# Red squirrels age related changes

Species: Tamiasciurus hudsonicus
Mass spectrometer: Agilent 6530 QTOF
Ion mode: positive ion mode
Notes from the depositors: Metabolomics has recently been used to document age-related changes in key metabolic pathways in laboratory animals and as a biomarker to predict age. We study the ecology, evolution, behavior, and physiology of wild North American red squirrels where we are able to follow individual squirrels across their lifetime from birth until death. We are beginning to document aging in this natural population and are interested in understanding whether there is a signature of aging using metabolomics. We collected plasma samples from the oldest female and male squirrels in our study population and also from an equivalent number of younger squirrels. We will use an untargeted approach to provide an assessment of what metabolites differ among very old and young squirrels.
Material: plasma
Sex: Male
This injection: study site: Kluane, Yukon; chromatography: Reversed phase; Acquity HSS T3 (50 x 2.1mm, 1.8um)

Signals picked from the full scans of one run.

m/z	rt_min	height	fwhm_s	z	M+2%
812.036	24.54	4.6e3	4	-	-
127.957	24.54	3.4e3	5	-	-
432.757	24.54	3.2e3	3	-	-
799.548	24.54	3.1e3	8	-	-
423.769	24.54	2.0e4	4	2	-
811.583	24.54	1.4e4	4	-	-
140.995	24.54	5.3e3	5	-	-
820.582	24.54	4.0e3	3	-	-
827.558	24.54	3.7e3	3	2	-
361.170	24.54	3.3e3	4	-	-
768.577	24.55	1.2e4	3	1	-
766.542	24.55	1.0e4	4	1	-
790.554	24.55	8.5e3	3	2	-
772.581	24.55	7.7e3	5	1	20
815.556	24.55	7.5e3	3	2	-
819.058	24.55	3.4e3	4	2	-
799.538	24.55	3.3e3	7	2	-
824.542	24.56	4.3e3	4	2	-
505.348	24.62	3.3e3	9	-	-
803.556	24.63	1.6e4	8	2	-
504.345	24.63	1.2e4	9	1	-
812.548	24.63	9.4e3	8	2	-
420.756	24.64	6.2e3	8	2	-
617.278	24.64	5.4e3	11	1	-
764.530	24.64	5.3e3	4	1	-
419.756	24.64	3.6e3	8	-	-
339.167	24.64	3.2e3	7	-	-
783.046	24.64	3.2e3	12	-	-
385.280	24.64	8.2e3	5	2	-
777.066	24.64	6.9e3	5	2	-
141.960	24.64	6.0e3	4	-	-
143.959	24.65	1.6e4	4	-	-
184.985	24.65	1.5e4	4	1	46
168.983	24.65	1.2e4	4	1	5
84.960	24.65	1.1e4	4	-	-
99.969	24.65	6.2e3	4	-	-
145.954	24.65	6.1e3	4	-	-
140.995	24.65	4.8e3	4	-	-
381.353	24.65	4.5e3	4	1	-
433.267	24.65	3.2e3	8	1	-
478.330	24.66	3.9e3	9	1	-
820.582	24.67	1.1e4	8	1	47
826.552	24.69	3.1e3	14	-	-
780.068	24.69	4.1e3	5	-	-
819.056	24.69	3.2e3	8	-	-
788.571	24.70	1.8e4	3	1	68
899.710	24.70	1.4e4	4	1	-
718.577	24.70	5.4e3	6	1	-
669.559	24.70	4.2e3	4	1	-
925.513	24.70	3.9e3	7	1	36
907.768	24.70	3.6e3	5	1	-
856.584	24.71	2.0e4	5	1	-
671.573	24.71	4.9e3	5	1	24
828.567	24.71	3.1e3	6	-	-
591.264	24.72	6.6e3	7	1	-
800.582	24.72	3.4e3	4	-	-
792.585	24.73	1.5e4	5	1	-
724.529	24.73	4.2e3	5	1	-
816.573	24.74	5.6e3	9	1	-
742.570	24.74	1.9e4	5	1	-
814.576	24.74	3.4e3	7	-	-
764.551	24.75	3.8e3	6	1	-
417.770	24.75	3.7e3	5	2	-
184.985	24.76	1.5e4	9	-	-
813.598	24.76	8.4e3	4	-	-
386.761	24.76	4.7e3	4	2	-
530.361	24.76	3.1e3	3	-	-
84.960	24.77	1.3e4	9	-	-
424.777	24.77	1.1e4	5	2	-
337.166	24.77	5.1e3	4	1	41
605.280	24.77	3.8e3	5	1	16
405.770	24.78	1.9e4	4	2	-
492.346	24.78	5.4e3	5	1	-
820.060	24.78	3.5e3	9	-	-
414.756	24.78	3.1e3	4	2	-
800.562	24.79	4.4e3	7	2	-
798.056	24.79	7.3e3	5	-	-
817.065	24.81	3.7e3	9	-	-
813.585	24.82	6.1e3	4	-	-
803.556	24.83	1.2e4	5	2	-
813.042	24.83	5.0e3	6	1	-
506.360	24.83	4.9e3	6	1	-
805.562	24.83	3.2e3	5	-	-
420.756	24.84	9.6e3	6	2	-
619.294	24.84	4.8e3	5	1	16
788.587	24.84	4.7e3	5	-	-
742.543	24.84	1.2e4	4	-	-
790.572	24.84	1.0e4	4	-	-
791.564	24.85	1.1e4	4	-	-
795.062	24.85	3.8e3	4	-	-
792.056	24.86	7.1e3	4	1	22
801.550	24.86	3.3e3	3	2	-
766.573	24.87	7.2e3	9	1	-
818.603	24.87	4.9e3	4	-	-
781.059	24.92	5.5e3	6	1	-
779.559	24.93	2.1e4	5	2	-
788.545	24.93	1.0e4	5	2	-
718.541	24.93	4.1e3	6	1	-
478.330	24.94	1.7e4	8	1	7
780.570	24.94	1.7e4	7	1	-
339.183	24.94	8.9e3	8	1	37
421.268	24.94	6.4e3	7	2	-
771.572	24.94	4.8e3	7	2	-
407.755	24.94	4.3e3	8	2	-
790.556	24.94	3.5e3	5	-	-
718.536	24.94	3.4e3	7	1	-
591.263	24.94	6.5e3	8	1	15
844.551	24.94	3.9e3	7	-	-
802.566	24.94	3.1e3	3	1	-
758.581	24.95	8.4e3	7	1	-
733.619	24.96	7.8e3	5	1	-
127.958	24.96	6.0e3	7	-	-
141.959	24.97	8.6e3	8	-	-
140.996	24.97	7.9e3	8	-	-
425.771	24.97	3.8e3	5	-	-
825.569	24.97	3.3e3	7	-	-
817.065	24.98	6.4e3	4	-	-
819.578	24.98	5.5e3	5	2	-
101.965	24.98	3.7e3	7	-	-
142.990	24.98	3.5e3	7	-	-
826.055	24.98	3.2e3	5	-	-
168.982	24.99	2.0e4	7	1	6
436.778	24.99	1.9e4	4	2	-
416.780	24.99	8.0e3	4	2	-
506.361	24.99	6.2e3	9	1	-
853.568	24.99	3.8e3	3	2	-
445.764	24.99	3.5e3	4	2	-
834.074	24.99	3.3e3	3	-	-
167.010	24.99	3.3e3	7	-	-
145.955	24.99	1.1e4	8	-	-
748.589	24.99	8.4e3	6	1	-
619.293	24.99	5.1e3	7	1	-
173.962	24.99	4.9e3	8	-	-
797.598	24.99	4.3e3	8	-	-
182.970	24.99	3.9e3	8	-	-
116.986	24.99	3.5e3	7	-	-
159.983	24.99	3.3e3	8	-	-
84.960	25.00	2.0e4	7	-	-
186.981	25.00	9.2e3	8	1	17
756.587	25.00	4.4e3	7	-	-
445.366	25.01	1.1e4	4	1	-
99.969	25.01	9.7e3	8	-	-
838.603	25.01	5.1e3	5	-	-
404.783	25.01	3.2e3	4	2	-
820.582	25.02	1.1e4	7	1	43
767.601	25.02	9.9e3	3	-	-
815.556	25.02	3.6e3	3	-	-
504.346	25.03	8.4e3	4	1	-
805.574	25.03	6.6e3	4	-	-
790.602	25.03	3.4e3	7	-	-
617.281	25.03	3.3e3	4	1	-
821.076	25.04	4.2e3	4	1	-
819.066	25.04	3.2e3	7	-	-
424.777	25.04	1.7e4	4	2	-
818.075	25.04	8.4e3	4	-	-
826.562	25.04	4.7e3	9	2	-
829.571	25.05	7.0e3	5	2	-
433.763	25.05	3.7e3	4	-	-
361.169	25.05	3.1e3	5	1	-
839.061	25.06	3.2e3	6	1	30
768.555	25.09	8.4e3	3	1	-
815.058	25.21	6.6e3	6	2	-
766.536	25.21	6.0e3	4	1	-
726.541	25.21	6.0e3	4	1	-
798.596	25.22	7.9e3	14	-	-
420.764	25.22	4.2e3	8	2	-
818.069	25.22	3.2e3	5	-	-
805.571	25.23	1.8e4	7	2	-
421.764	25.23	6.5e3	9	2	-
434.274	25.23	4.1e3	10	-	-
832.584	25.24	1.5e4	19	1	-
506.361	25.24	1.2e4	8	1	7
782.591	25.24	6.7e3	7	1	-
422.763	25.24	3.2e3	10	-	-
858.597	25.24	1.4e4	5	1	24
720.590	25.24	1.3e4	5	1	12
830.582	25.24	3.3e3	13	2	-
771.626	25.25	7.1e3	5	-	-
785.580	25.25	3.3e3	7	-	-
437.783	25.25	3.1e3	5	2	-
337.168	25.27	7.2e3	10	1	-
799.585	25.27	5.5e3	10	-	-
827.570	25.27	4.6e3	8	2	-
772.619	25.27	4.1e3	5	-	-
870.558	25.27	3.4e3	11	1	28
802.596	25.28	4.4e3	9	-	-
758.597	25.29	1.4e4	6	1	-
819.079	25.29	6.8e3	7	1	35
339.174	25.29	4.0e3	5	-	-
800.071	25.29	3.9e3	6	-	-
426.787	25.29	3.3e3	6	2	-
803.079	25.29	3.3e3	8	2	-
406.777	25.30	7.9e3	6	2	-
780.579	25.30	4.7e3	6	-	-
532.377	25.30	3.6e3	7	-	-
429.373	25.31	9.8e3	6	1	8
821.590	25.31	7.0e3	9	2	-
445.368	25.31	3.7e3	7	1	-
777.608	25.31	3.1e3	4	-	-
699.574	25.34	6.0e3	8	1	-
404.781	25.34	5.2e3	5	2	-
866.545	25.34	3.4e3	7	1	56
126.986	25.34	3.2e3	12	-	-
605.309	25.34	3.1e3	5	1	-
818.598	25.35	1.6e4	8	1	-
145.954	25.35	1.5e4	12	1	-
669.557	25.35	5.5e3	4	1	-
695.579	25.35	5.4e3	5	1	18
405.280	25.35	3.1e3	4	2	-
901.721	25.35	3.1e3	4	1	-
776.572	25.36	9.4e3	4	-	-
784.587	25.36	6.1e3	14	1	-
965.702	25.36	4.1e3	4	1	45
671.572	25.36	3.7e3	5	1	-
728.559	25.37	1.9e4	4	1	15
846.596	25.37	1.2e4	4	1	43
750.541	25.37	8.3e3	4	1	23
182.971	25.37	5.3e3	28	-	-
826.608	25.38	5.3e3	8	-	-
392.779	25.39	6.5e3	4	2	-
401.767	25.39	3.1e3	5	2	-
399.796	25.40	5.1e3	7	2	-
363.183	25.42	6.0e3	10	1	-
399.295	25.43	9.4e3	6	-	-
841.076	25.43	4.7e3	10	2	-
815.090	25.43	3.2e3	4	-	-
435.272	25.43	3.1e3	10	-	-
805.096	25.44	6.0e3	5	2	-
808.095	25.44	3.2e3	7	-	-
433.772	25.44	3.7e3	11	-	-
835.091	25.46	1.2e4	2	-	-
858.599	25.46	1.0e4	5	1	32
434.772	25.46	6.1e3	12	-	-
833.088	25.46	4.0e3	9	-	-
447.283	25.46	3.8e3	10	1	19
831.587	25.47	1.2e4	9	2	-
816.600	25.47	9.0e3	9	1	-
840.581	25.47	6.5e3	14	-	-
826.082	25.47	3.2e3	13	-	-
435.771	25.49	3.1e3	10	-	-
617.514	25.49	5.8e3	6	1	18
896.568	25.50	3.1e3	21	-	-
774.550	25.51	8.1e3	4	1	27
806.579	25.52	4.7e3	12	2	-
807.075	25.52	3.2e3	4	2	-
663.454	25.53	1.4e4	5	1	12
846.596	25.53	1.4e4	6	1	-
810.079	25.53	3.6e3	6	-	-
821.616	25.54	6.2e3	6	-	-
708.511	25.54	3.5e3	6	1	-
685.437	25.54	1.9e4	5	1	14
400.777	25.54	9.0e3	5	2	-
736.546	25.54	5.8e3	6	1	21
842.593	25.54	4.4e3	11	1	-
770.603	25.55	2.1e4	4	1	-
792.585	25.56	8.2e3	6	1	-
778.574	25.58	7.6e3	6	1	49
750.541	25.59	1.2e4	5	1	-
140.995	25.59	1.1e4	29	-	-
520.376	25.59	3.6e3	6	1	-
383.757	25.59	3.3e3	6	2	-
419.785	25.60	1.4e4	6	2	-
633.310	25.60	5.2e3	6	1	17
828.590	25.60	3.8e3	15	2	-
758.594	25.61	6.5e3	11	-	-
173.961	25.61	6.4e3	15	-	-
99.969	25.62	1.3e4	28	-	-
127.957	25.62	8.1e3	12	-	-
169.984	25.62	5.2e3	15	-	-
159.982	25.62	4.9e3	14	1	-
963.687	25.62	4.2e3	7	1	-
844.608	25.62	3.7e3	5	1	-
669.558	25.63	7.3e3	6	1	-
142.990	25.63	4.5e3	16	-	-
589.479	25.63	3.9e3	4	1	-
880.561	25.63	3.9e3	7	-	-
840.626	25.63	3.8e3	8	-	-
905.747	25.63	3.5e3	5	1	-
176.953	25.63	3.2e3	11	-	-
186.981	25.64	1.5e4	29	1	16
369.352	25.64	9.0e3	10	1	-
860.612	25.64	8.4e3	8	1	41
695.574	25.64	8.2e3	6	1	18
839.633	25.64	7.2e3	17	-	-
851.704	25.64	6.9e3	5	1	-
901.723	25.64	5.9e3	6	1	-
116.986	25.64	5.8e3	16	-	-
182.969	25.64	5.3e3	8	-	-
671.572	25.64	4.9e3	7	1	-
965.700	25.64	3.5e3	8	-	-
947.693	25.64	3.5e3	6	1	-
899.705	25.64	3.3e3	5	1	-
949.708	25.64	3.3e3	7	1	-
101.965	25.64	5.6e3	15	-	-
167.011	25.64	5.3e3	15	-	-
907.769	25.64	4.3e3	6	1	-
757.613	25.65	6.8e3	11	-	-
174.958	25.65	5.6e3	10	-	-
426.777	25.65	4.9e3	4	2	-
605.316	25.66	4.9e3	5	1	-
868.557	25.66	3.6e3	4	1	77
417.787	25.67	8.7e3	5	2	-
815.093	25.68	4.1e3	4	-	-
890.546	25.68	3.2e3	15	-	-
878.577	25.68	3.1e3	5	1	-
776.558	25.69	7.0e3	4	1	-
872.570	25.69	3.8e3	15	-	-
785.652	25.69	2.1e4	5	-	-
754.575	25.69	1.8e4	6	1	19
807.592	25.71	1.9e4	8	2	-
816.577	25.71	8.7e3	7	2	-
507.364	25.71	5.3e3	11	-	-
435.285	25.71	4.9e3	10	2	-
339.183	25.72	7.7e3	10	1	-
421.773	25.74	4.0e3	10	1	-
415.285	25.74	3.0e3	11	-	-
799.602	25.74	7.8e3	8	2	-
809.087	25.75	6.3e3	9	-	-
746.570	25.76	1.8e4	7	1	13
506.362	25.76	1.5e4	10	-	-
341.180	25.76	3.5e3	9	-	-
414.785	25.78	8.7e3	10	-	-
405.790	25.78	7.1e3	10	2	-
802.603	25.78	3.4e3	9	2	-
768.552	25.79	5.5e3	6	1	-
778.569	25.79	3.3e3	5	2	-
805.676	25.79	3.1e3	6	-	-
752.555	25.79	1.1e4	6	1	-
752.560	25.80	1.2e4	5	1	-
384.764	25.80	3.7e3	5	2	-
819.106	25.81	3.8e3	6	1	-
813.656	25.82	1.3e4	5	-	-
425.311	25.83	7.0e3	6	2	-
605.316	25.83	3.4e3	11	-	-
822.624	25.84	7.4e3	9	1	-
929.545	25.84	3.6e3	11	1	-
878.585	25.84	3.4e3	12	-	-
832.594	25.84	3.1e3	6	-	-
786.605	25.85	1.5e4	41	-	-
868.560	25.85	5.8e3	10	1	59
665.512	25.86	5.4e3	8	1	21
844.612	25.86	3.1e3	8	-	-
776.611	25.87	5.9e3	8	1	-
823.608	25.87	4.4e3	10	-	-
784.592	25.88	4.4e3	17	-	-
780.572	25.88	3.6e3	11	1	-
842.595	25.89	3.9e3	5	1	-
799.636	25.89	4.5e3	8	-	-
842.603	25.89	4.3e3	7	1	-
831.693	25.90	7.5e3	5	-	-
832.665	25.90	5.1e3	3	-	-
182.971	25.90	5.0e3	15	-	-
821.617	25.90	4.8e3	10	-	-
853.695	25.91	6.9e3	8	-	-
760.608	25.91	5.6e3	10	-	-
782.589	25.91	4.8e3	7	1	-
406.298	25.91	3.4e3	9	-	-
854.678	25.91	3.3e3	4	-	-
791.611	25.91	3.2e3	5	-	-
826.629	25.92	1.1e4	15	1	-
406.303	25.92	3.4e3	6	-	-
685.555	25.92	3.3e3	11	1	27
848.617	25.93	8.3e3	12	-	-
795.630	25.94	2.0e4	7	-	-
963.694	25.94	6.1e3	14	1	-
818.616	25.94	5.8e3	13	1	-
575.504	25.95	1.2e4	5	1	-
610.540	25.95	1.0e4	4	1	12
834.608	25.95	5.3e3	12	-	-
849.625	25.95	4.8e3	12	1	-
969.733	25.95	3.8e3	22	1	-
817.643	25.97	7.9e3	17	-	-
619.294	25.99	1.0e4	26	1	18
833.617	25.99	4.8e3	8	-	-
904.599	25.99	3.3e3	13	1	-
426.793	26.00	1.7e4	12	2	-
894.573	26.00	6.2e3	15	1	58
898.590	26.00	3.1e3	5	-	-
895.575	26.01	3.9e3	13	-	-
955.561	26.01	3.3e3	15	1	40
860.615	26.03	1.7e4	6	1	23
776.612	26.03	6.4e3	5	-	-
715.532	26.03	3.4e3	11	-	-
967.720	26.04	1.1e4	12	1	-
945.685	26.04	6.2e3	58	1	-
925.715	26.04	3.7e3	21	1	-
821.636	26.08	1.1e4	11	1	-
665.514	26.09	1.0e4	7	1	17
825.619	26.10	6.2e3	8	-	-
823.626	26.10	3.9e3	18	-	-
647.327	26.11	6.4e3	7	1	17
896.577	26.11	3.5e3	16	-	-
760.587	26.13	3.1e3	10	-	-
806.641	26.14	7.0e3	6	1	-
820.620	26.14	1.1e4	11	-	-
809.598	26.14	5.4e3	16	-	-
604.506	26.15	3.4e3	4	1	-
851.711	26.16	2.0e4	28	-	-
905.754	26.17	5.4e3	37	1	-
616.564	26.18	1.4e4	6	1	13
